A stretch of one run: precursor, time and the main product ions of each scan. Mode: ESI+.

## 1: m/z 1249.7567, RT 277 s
mz = [464.281, 465.285, 466.288, 482.291, 483.296, 484.292, 494.350, 500.303, 501.306, 502.303, 999.603, 1000.608, 1001.610, 1002.612]
rel = [61.57, 17.72, 7.34, 54.49, 16.89, 5.18, 5.15, 100.00, 31.47, 8.57, 62.55, 40.55, 19.07, 5.63]

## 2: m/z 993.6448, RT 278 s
mz = [337.250, 339.268, 440.315, 441.318, 458.326, 459.323, 462.268, 464.282, 465.287, 476.334, 477.335, 480.280, 482.292, 494.343, 495.348, 498.292, 500.303]
rel = [5.97, 4.22, 37.87, 11.56, 23.82, 6.69, 4.03, 100.00, 6.48, 19.85, 5.69, 4.69, 18.18, 46.12, 11.75, 4.81, 13.84]

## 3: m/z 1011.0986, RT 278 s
mz = [462.267, 464.282, 465.286, 466.284, 480.275, 482.290, 483.296, 498.286, 500.302, 501.306, 502.305, 504.270, 516.296, 522.285, 523.288, 524.289, 999.606, 1000.598]
rel = [13.92, 97.85, 28.64, 8.47, 7.88, 48.05, 11.91, 10.31, 87.65, 23.33, 7.56, 7.15, 5.41, 100.00, 30.13, 9.44, 11.50, 7.12]

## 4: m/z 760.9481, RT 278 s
mz = [339.267, 397.270, 464.281, 465.283, 466.283, 482.293, 483.301, 486.265, 500.304, 501.305, 504.273, 505.279, 522.287, 523.289, 524.282]
rel = [5.15, 9.01, 100.00, 27.47, 9.39, 14.81, 4.99, 7.59, 13.85, 4.36, 24.83, 7.09, 72.56, 23.49, 7.66]

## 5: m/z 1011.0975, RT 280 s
mz = [462.267, 464.281, 465.286, 466.284, 480.278, 482.290, 483.296, 498.289, 500.302, 501.304, 502.304, 504.278, 516.294, 522.285, 523.289, 524.291, 999.598, 1000.603]
rel = [11.99, 90.48, 29.69, 6.92, 9.75, 46.31, 13.78, 11.31, 75.05, 21.41, 5.30, 9.88, 5.12, 100.00, 25.37, 11.11, 10.78, 8.48]

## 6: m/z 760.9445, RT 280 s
mz = [339.273, 397.270, 464.281, 465.284, 466.282, 482.293, 483.300, 486.261, 500.305, 501.307, 504.275, 505.279, 522.284, 523.289, 524.290]
rel = [5.52, 8.30, 100.00, 32.08, 8.80, 17.66, 5.24, 8.97, 15.86, 4.60, 24.94, 9.66, 78.32, 25.39, 8.58]

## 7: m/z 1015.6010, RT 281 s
mz = [337.254, 339.268, 462.267, 463.271, 464.280, 465.283, 466.282, 480.277, 481.279, 482.291, 483.297, 498.282, 500.303, 501.308, 504.275, 522.286, 523.292, 524.286]
rel = [5.30, 5.06, 34.96, 10.59, 100.00, 34.81, 9.31, 15.91, 4.22, 23.07, 8.14, 8.96, 21.23, 7.54, 8.04, 30.93, 13.05, 6.46]

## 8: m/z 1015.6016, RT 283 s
mz = [337.254, 339.268, 462.266, 463.271, 464.281, 465.285, 466.283, 480.277, 481.279, 482.292, 483.292, 498.282, 500.302, 501.307, 504.276, 522.283, 523.288, 524.288]
rel = [5.26, 4.37, 33.62, 10.41, 100.00, 32.35, 10.57, 13.22, 4.96, 18.65, 5.69, 6.40, 17.61, 7.14, 6.93, 25.17, 11.38, 5.41]

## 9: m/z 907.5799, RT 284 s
mz = [339.264, 464.283, 465.285, 466.282, 482.292, 500.305]
rel = [4.68, 100.00, 30.42, 11.10, 12.24, 7.69]

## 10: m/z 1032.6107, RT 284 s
mz = [464.282, 465.287, 466.281, 482.293, 483.294, 500.304, 501.309, 522.289]
rel = [100.00, 29.88, 8.50, 23.58, 7.58, 26.20, 7.95, 5.99]

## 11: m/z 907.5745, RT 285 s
mz = [339.269, 464.282, 465.282, 466.276, 482.284, 483.281, 500.303]
rel = [9.47, 100.00, 29.83, 8.93, 11.28, 4.20, 5.92]

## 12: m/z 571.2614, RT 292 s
mz = [147.115, 201.158, 213.157, 253.195, 262.112, 347.178, 457.318, 475.304, 475.341, 476.344, 504.307, 516.327, 526.279, 535.249, 553.254, 554.258, 569.241, 571.258]
rel = [4.38, 5.73, 5.44, 9.00, 9.11, 4.06, 4.91, 4.09, 7.51, 5.09, 8.50, 4.34, 5.65, 4.06, 24.19, 7.04, 5.12, 100.00]

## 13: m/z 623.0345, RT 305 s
mz = [289.943, 290.931, 329.958, 331.954, 351.957, 353.955, 371.964, 393.971, 413.975, 415.965, 455.988, 457.978, 475.995, 477.990, 540.005, 541.012, 558.017, 623.031]
rel = [6.86, 5.73, 8.02, 12.32, 7.93, 6.72, 5.71, 25.20, 17.17, 17.95, 26.75, 5.67, 25.64, 46.86, 100.00, 17.28, 37.02, 91.22]

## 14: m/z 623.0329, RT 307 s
mz = [204.976, 289.944, 291.940, 331.956, 351.960, 353.953, 373.962, 393.973, 413.979, 415.974, 455.990, 457.985, 475.996, 477.990, 540.007, 541.009, 558.019, 623.038]
rel = [5.01, 7.39, 6.03, 12.12, 9.63, 5.20, 5.64, 22.84, 16.78, 14.19, 17.48, 5.81, 20.95, 43.39, 100.00, 12.35, 34.82, 88.51]

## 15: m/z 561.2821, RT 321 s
mz = [142.938, 365.321, 441.334, 459.333, 559.257, 561.285]
rel = [49.98, 2.49, 3.00, 3.26, 3.13, 100.00]

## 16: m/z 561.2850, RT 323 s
mz = [142.939, 148.002, 160.954, 441.324, 528.313, 555.262, 559.256, 561.283]
rel = [41.14, 6.79, 2.03, 2.51, 8.41, 1.66, 1.66, 100.00]

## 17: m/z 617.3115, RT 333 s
mz = [147.998, 165.092, 289.949, 331.922, 393.975, 423.327, 455.967, 476.009, 477.991, 539.942, 540.011, 555.259, 558.028, 560.274, 561.253, 571.232, 577.256, 617.309]
rel = [28.44, 26.86, 21.00, 20.09, 45.14, 24.61, 38.38, 31.37, 44.46, 22.35, 81.93, 21.67, 47.17, 37.26, 60.25, 21.45, 21.22, 100.00]

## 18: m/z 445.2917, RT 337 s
mz = [98.068, 99.028, 107.087, 116.024, 121.105, 129.103, 147.130, 187.133, 216.094, 237.142, 247.161, 272.200, 272.286, 387.318, 393.284, 411.189, 442.274, 445.289]
rel = [1.43, 1.64, 1.94, 1.62, 2.27, 1.45, 1.54, 2.17, 1.58, 1.49, 1.49, 1.66, 1.54, 1.45, 2.01, 1.76, 1.43, 100.00]

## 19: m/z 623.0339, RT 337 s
mz = [287.952, 289.942, 291.944, 331.948, 351.960, 353.960, 393.970, 413.982, 415.974, 455.991, 475.995, 477.989, 478.981, 540.006, 541.017, 558.019, 559.021, 623.026]
rel = [5.42, 5.64, 7.36, 14.97, 5.58, 7.48, 21.33, 12.07, 13.76, 19.12, 20.62, 38.20, 5.75, 100.00, 9.71, 32.11, 5.90, 80.28]

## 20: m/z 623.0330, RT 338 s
mz = [248.982, 289.942, 331.955, 351.959, 353.958, 393.970, 395.965, 413.975, 415.970, 455.984, 457.981, 475.993, 477.988, 478.988, 540.007, 541.000, 558.018, 623.036]
rel = [5.98, 8.74, 11.18, 14.94, 7.27, 30.25, 6.14, 15.41, 16.91, 29.47, 8.33, 22.73, 44.96, 6.39, 100.00, 11.60, 32.98, 97.48]

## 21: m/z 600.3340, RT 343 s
mz = [140.064, 142.932, 158.898, 189.082, 254.122, 373.081, 473.312, 483.348, 487.255, 544.282, 556.265, 557.256, 558.298, 576.266, 580.247, 597.272, 598.305, 600.328]
rel = [2.67, 5.19, 2.59, 4.06, 2.74, 2.74, 3.07, 2.67, 4.61, 3.73, 3.00, 3.54, 3.25, 2.63, 4.82, 3.14, 5.41, 100.00]

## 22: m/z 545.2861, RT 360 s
mz = [142.938, 296.096, 545.289]
rel = [88.43, 4.32, 100.00]

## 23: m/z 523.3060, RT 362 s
mz = [104.108, 125.004, 142.932, 148.002, 184.074, 185.068, 185.117, 216.185, 407.255, 407.323, 408.329, 425.256, 425.334, 426.347, 443.344, 486.250, 486.281, 504.282]
rel = [40.50, 8.44, 8.68, 14.31, 100.00, 12.51, 7.98, 8.37, 12.90, 41.53, 26.66, 11.10, 57.86, 33.08, 33.47, 7.98, 9.62, 9.77]

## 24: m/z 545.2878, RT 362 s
mz = [142.893, 142.938, 485.269, 543.283, 545.285]
rel = [3.64, 84.03, 4.02, 3.77, 100.00]

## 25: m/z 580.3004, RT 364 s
mz = [190.943, 415.306, 521.259, 522.259, 538.263, 539.272, 540.281, 557.074, 557.282, 558.279, 559.282, 575.284, 577.239]
rel = [4.82, 4.86, 10.11, 5.79, 4.32, 30.98, 8.59, 4.57, 100.00, 33.50, 5.54, 13.88, 5.11]

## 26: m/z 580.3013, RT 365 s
mz = [108.093, 173.115, 190.952, 241.195, 255.204, 503.254, 521.269, 525.254, 539.270, 540.272, 541.248, 541.287, 557.176, 557.284, 558.284, 559.277, 575.284, 578.191]
rel = [5.17, 4.43, 11.66, 4.32, 5.17, 4.75, 11.34, 4.32, 24.32, 5.70, 5.54, 5.54, 10.66, 100.00, 24.68, 10.60, 7.39, 5.85]

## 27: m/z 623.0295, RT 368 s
mz = [125.988, 287.948, 289.935, 291.936, 331.954, 333.944, 352.947, 353.957, 393.970, 413.982, 415.977, 455.977, 475.993, 477.990, 540.005, 541.014, 558.012, 623.034]
rel = [6.29, 7.35, 8.69, 6.17, 15.94, 5.92, 7.96, 5.80, 21.97, 14.75, 17.04, 20.70, 29.77, 38.34, 100.00, 11.90, 33.16, 96.74]

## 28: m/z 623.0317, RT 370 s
mz = [269.931, 291.937, 331.952, 351.959, 353.954, 373.963, 393.971, 413.972, 415.975, 455.985, 457.974, 475.994, 477.991, 478.997, 540.007, 540.999, 558.014, 623.033]
rel = [7.20, 6.58, 10.87, 11.24, 7.11, 6.60, 24.02, 15.04, 16.99, 19.02, 6.80, 17.46, 50.51, 6.85, 100.00, 13.33, 37.82, 95.29]

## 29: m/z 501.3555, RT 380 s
mz = [107.076, 122.113, 126.023, 161.126, 163.111, 187.074, 192.144, 215.177, 226.952, 236.948, 243.177, 243.224, 321.259, 339.278, 341.303, 461.225, 464.290, 501.352]
rel = [4.74, 5.71, 14.59, 5.39, 4.15, 4.47, 5.06, 4.85, 4.42, 4.04, 5.87, 5.87, 5.06, 7.11, 6.79, 6.03, 7.54, 100.00]

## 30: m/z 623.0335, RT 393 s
mz = [289.941, 331.954, 351.965, 373.960, 393.969, 413.974, 415.968, 455.988, 457.982, 475.954, 475.995, 477.986, 478.984, 539.920, 540.005, 541.008, 558.023, 623.032]
rel = [7.97, 8.82, 8.55, 6.74, 30.27, 16.72, 18.56, 19.80, 10.01, 8.73, 25.95, 31.67, 8.46, 9.15, 100.00, 12.78, 31.45, 88.48]

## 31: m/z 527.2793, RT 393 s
mz = [109.105, 127.108, 142.937, 160.953, 184.074, 355.339, 396.915, 423.232, 434.331, 483.253, 525.255]
rel = [5.47, 5.54, 100.00, 5.47, 8.59, 5.47, 5.39, 21.15, 5.39, 5.31, 5.78]

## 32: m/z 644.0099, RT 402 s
mz = [199.022, 469.292, 469.364, 470.365]
rel = [13.38, 10.04, 100.00, 19.47]

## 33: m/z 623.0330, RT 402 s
mz = [289.944, 311.944, 331.954, 351.957, 354.940, 393.968, 413.979, 415.974, 455.984, 457.983, 475.991, 477.988, 478.992, 540.007, 540.985, 541.014, 558.022, 623.035]
rel = [7.66, 7.80, 11.83, 11.62, 7.37, 27.78, 16.36, 13.08, 22.76, 7.89, 30.59, 44.71, 7.53, 100.00, 7.33, 9.31, 33.64, 80.31]

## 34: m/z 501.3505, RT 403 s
mz = [126.024, 143.078, 145.094, 159.115, 163.150, 193.048, 208.065, 215.183, 229.153, 262.097, 308.935, 311.273, 501.352]
rel = [7.59, 4.64, 7.23, 4.82, 4.28, 4.33, 4.33, 10.72, 4.09, 5.00, 4.15, 5.00, 100.00]

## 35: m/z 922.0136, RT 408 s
mz = [158.962, 200.956, 397.284, 415.290, 428.310, 473.226, 473.303, 474.311, 475.314, 491.314]
rel = [4.16, 6.82, 13.76, 13.20, 4.76, 11.77, 100.00, 44.09, 4.76, 10.72]

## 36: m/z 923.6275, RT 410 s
mz = [416.304, 473.305, 474.305, 475.309, 491.309, 922.014]
rel = [4.48, 100.00, 35.01, 6.03, 11.49, 9.66]

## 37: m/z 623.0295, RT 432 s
mz = [289.942, 291.938, 325.210, 331.953, 351.962, 353.963, 393.971, 413.970, 415.972, 455.985, 457.983, 475.995, 477.991, 478.987, 540.004, 541.003, 558.016, 623.033]
rel = [9.20, 6.10, 5.66, 12.05, 10.36, 7.25, 22.97, 13.60, 20.39, 22.47, 11.02, 25.88, 42.81, 8.61, 100.00, 16.38, 39.95, 86.96]

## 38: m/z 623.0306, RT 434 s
mz = [289.943, 290.930, 331.949, 351.954, 353.956, 393.963, 411.981, 413.976, 415.968, 455.979, 457.987, 475.989, 477.993, 478.993, 540.005, 541.001, 558.019, 623.034]
rel = [9.60, 6.08, 11.18, 9.94, 9.02, 28.43, 5.75, 22.26, 18.76, 16.24, 10.42, 22.01, 53.95, 6.90, 100.00, 14.60, 43.27, 93.94]

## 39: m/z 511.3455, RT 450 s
mz = [140.010, 256.205, 256.263, 257.262, 274.272, 283.263, 284.223, 284.263]
rel = [4.42, 5.77, 100.00, 15.58, 14.71, 67.92, 4.33, 14.14]

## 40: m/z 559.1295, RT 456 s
mz = [142.938, 158.962, 173.065, 559.129]
rel = [7.59, 4.80, 4.43, 100.00]

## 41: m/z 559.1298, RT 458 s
mz = [134.984, 207.079, 216.928, 225.059, 301.051, 355.074, 419.083, 421.821, 559.128]
rel = [1.62, 1.49, 2.02, 2.11, 1.51, 1.51, 1.60, 1.49, 100.00]

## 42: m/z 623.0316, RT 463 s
mz = [287.944, 331.930, 331.961, 351.959, 373.968, 393.966, 395.964, 413.980, 415.973, 416.967, 455.990, 457.978, 475.995, 477.983, 540.007, 540.993, 558.021, 623.034]
rel = [9.92, 14.50, 16.65, 16.65, 10.52, 37.31, 8.27, 17.43, 24.64, 9.52, 21.51, 9.42, 41.35, 42.81, 97.19, 11.38, 38.95, 100.00]

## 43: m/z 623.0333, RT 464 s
mz = [287.952, 289.936, 290.924, 351.959, 373.969, 393.969, 413.980, 415.969, 455.989, 457.983, 475.993, 477.989, 539.907, 540.003, 541.011, 558.011, 559.019, 623.029]
rel = [7.76, 10.91, 13.87, 9.29, 9.97, 31.39, 24.88, 15.99, 25.46, 9.35, 30.95, 48.42, 7.89, 100.00, 22.63, 41.82, 13.71, 99.09]

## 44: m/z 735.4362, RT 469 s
mz = [184.072, 185.074, 186.075, 200.953, 216.932, 258.995, 326.895, 336.914, 735.443]
rel = [100.00, 7.31, 5.63, 8.84, 4.00, 5.76, 4.40, 4.31, 37.52]

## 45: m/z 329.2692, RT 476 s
mz = [124.997, 184.074, 236.235, 237.241]
rel = [5.14, 100.00, 68.80, 11.88]

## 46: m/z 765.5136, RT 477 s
mz = [146.983, 164.994, 184.076, 226.954, 492.484, 514.458, 515.391, 515.465, 516.466, 638.450, 639.455, 640.361, 640.457, 697.522, 698.470, 698.527, 699.507, 699.555]
rel = [25.39, 4.51, 13.32, 4.27, 7.50, 100.00, 4.87, 29.79, 8.70, 87.01, 42.02, 5.20, 13.51, 74.80, 8.70, 28.39, 5.63, 5.61]

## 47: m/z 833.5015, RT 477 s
mz = [146.980, 184.077, 200.955, 514.336, 514.460, 515.455, 516.436, 638.364, 638.451, 639.451, 652.541, 652.603, 653.568, 697.522, 698.460, 698.532, 699.500, 776.584]
rel = [23.36, 18.47, 6.00, 7.04, 76.95, 35.38, 8.60, 15.23, 100.00, 48.83, 6.52, 9.64, 7.33, 87.94, 8.77, 38.21, 6.87, 8.94]

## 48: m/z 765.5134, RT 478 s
mz = [146.980, 184.070, 280.266, 474.453, 492.480, 514.460, 515.399, 515.462, 517.494, 638.263, 638.350, 638.449, 639.302, 639.453, 640.461, 697.528, 698.528, 699.534]
rel = [39.01, 15.54, 5.36, 5.54, 4.80, 94.73, 10.04, 44.29, 6.32, 4.83, 6.77, 100.00, 5.73, 37.60, 9.59, 57.81, 29.79, 7.96]

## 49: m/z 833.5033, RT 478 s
mz = [146.981, 184.050, 184.076, 329.233, 493.469, 514.461, 515.460, 516.461, 638.345, 638.449, 639.449, 640.466, 652.458, 652.580, 697.532, 698.527, 776.513, 776.594]
rel = [16.16, 8.91, 26.12, 6.44, 6.88, 68.80, 26.81, 7.41, 9.06, 100.00, 34.81, 8.53, 7.78, 22.53, 61.13, 24.55, 9.06, 14.22]

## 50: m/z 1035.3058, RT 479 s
mz = [184.066, 638.449, 639.418, 639.462, 697.364, 697.433, 697.523, 698.372, 698.531, 699.487, 699.536]
rel = [6.06, 13.45, 5.91, 6.95, 5.96, 9.73, 100.00, 6.75, 30.83, 4.86, 9.14]

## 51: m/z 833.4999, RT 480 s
mz = [146.981, 164.997, 171.101, 184.078, 226.945, 514.319, 514.351, 514.459, 515.472, 613.370, 638.377, 638.448, 639.443, 653.617, 697.530, 698.523, 776.553, 776.597]
rel = [8.66, 10.60, 8.59, 17.25, 9.67, 9.20, 8.04, 69.68, 28.15, 8.04, 17.25, 100.00, 15.23, 8.59, 61.33, 57.32, 7.89, 20.10]

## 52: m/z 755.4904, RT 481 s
mz = [125.002, 146.971, 184.074, 226.955, 514.458, 515.454, 638.448, 639.463, 640.445, 697.496, 697.540, 698.487, 698.529]
rel = [6.09, 5.55, 100.00, 4.78, 19.36, 8.89, 26.66, 8.80, 4.15, 7.22, 19.04, 8.89, 6.45]

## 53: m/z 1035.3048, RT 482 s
mz = [146.978, 158.962, 184.076, 226.959, 514.414, 514.466, 515.464, 556.884, 591.155, 638.450, 639.449, 640.463, 697.526, 698.524, 699.532]
rel = [6.94, 5.12, 8.48, 5.01, 9.91, 19.65, 15.09, 4.41, 4.07, 49.00, 19.17, 6.00, 100.00, 36.01, 10.41]

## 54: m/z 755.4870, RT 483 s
mz = [146.982, 184.073, 185.081, 188.161, 329.244, 336.927, 514.441, 515.461, 516.463, 638.436, 638.472, 639.420, 639.463, 697.424, 697.524, 698.500, 698.547, 699.526]
rel = [11.06, 100.00, 4.02, 4.23, 4.64, 4.12, 30.79, 14.18, 4.38, 17.00, 15.39, 5.95, 17.05, 4.28, 16.43, 6.31, 5.32, 4.02]

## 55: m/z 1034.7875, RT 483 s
mz = [226.957, 624.885, 626.792, 638.410, 638.451, 639.459, 640.458, 697.348, 697.413, 697.525, 698.440, 698.531, 699.486, 699.539, 765.527]
rel = [11.07, 5.22, 4.94, 7.54, 12.48, 14.04, 6.84, 5.36, 11.63, 100.00, 5.71, 50.98, 10.08, 10.22, 17.21]

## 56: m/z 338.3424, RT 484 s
mz = [124.996, 184.073, 185.072, 236.238, 237.242, 256.263, 257.268]
rel = [9.72, 100.00, 15.76, 64.79, 11.46, 83.54, 13.95]

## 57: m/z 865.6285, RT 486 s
mz = [104.107, 124.996, 184.074, 185.081, 226.949, 264.264, 310.034, 310.103, 328.113, 329.122, 346.125, 502.516, 514.453, 638.443, 697.537, 847.522, 847.625, 865.624]
rel = [15.43, 7.71, 38.57, 6.52, 5.44, 23.56, 4.62, 27.29, 100.00, 20.57, 6.30, 4.70, 16.74, 6.30, 8.53, 4.77, 8.46, 36.60]

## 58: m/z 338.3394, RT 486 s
mz = [98.981, 125.001, 184.072, 185.074, 236.234, 237.244, 256.262, 257.269]
rel = [5.89, 10.55, 100.00, 5.84, 54.05, 12.15, 29.32, 4.60]

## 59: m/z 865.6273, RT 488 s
mz = [104.107, 184.070, 264.266, 310.107, 328.114, 329.118, 346.119, 638.439, 697.523, 788.543, 847.626, 848.589, 848.632, 865.633]
rel = [20.59, 36.77, 10.21, 14.70, 100.00, 16.10, 9.52, 7.24, 6.52, 5.53, 9.33, 4.54, 7.98, 28.66]

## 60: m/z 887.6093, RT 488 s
mz = [158.964, 184.069, 200.947, 226.948, 309.042, 478.857, 514.458, 530.863, 638.455, 639.407, 697.484, 697.532, 828.415, 828.535, 829.417, 829.536, 830.541, 887.611]
rel = [17.64, 23.46, 9.58, 15.81, 8.70, 7.82, 13.09, 7.58, 9.02, 7.34, 8.78, 17.80, 7.98, 100.00, 7.98, 56.98, 12.29, 37.82]

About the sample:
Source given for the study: animalia
Instrument: maXis
Preparation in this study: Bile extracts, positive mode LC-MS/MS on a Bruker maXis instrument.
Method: positive mode LC-MS/MS, maXis
Material: bile
Study: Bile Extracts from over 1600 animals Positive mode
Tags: Bile Acids, Animals, Bile Salts
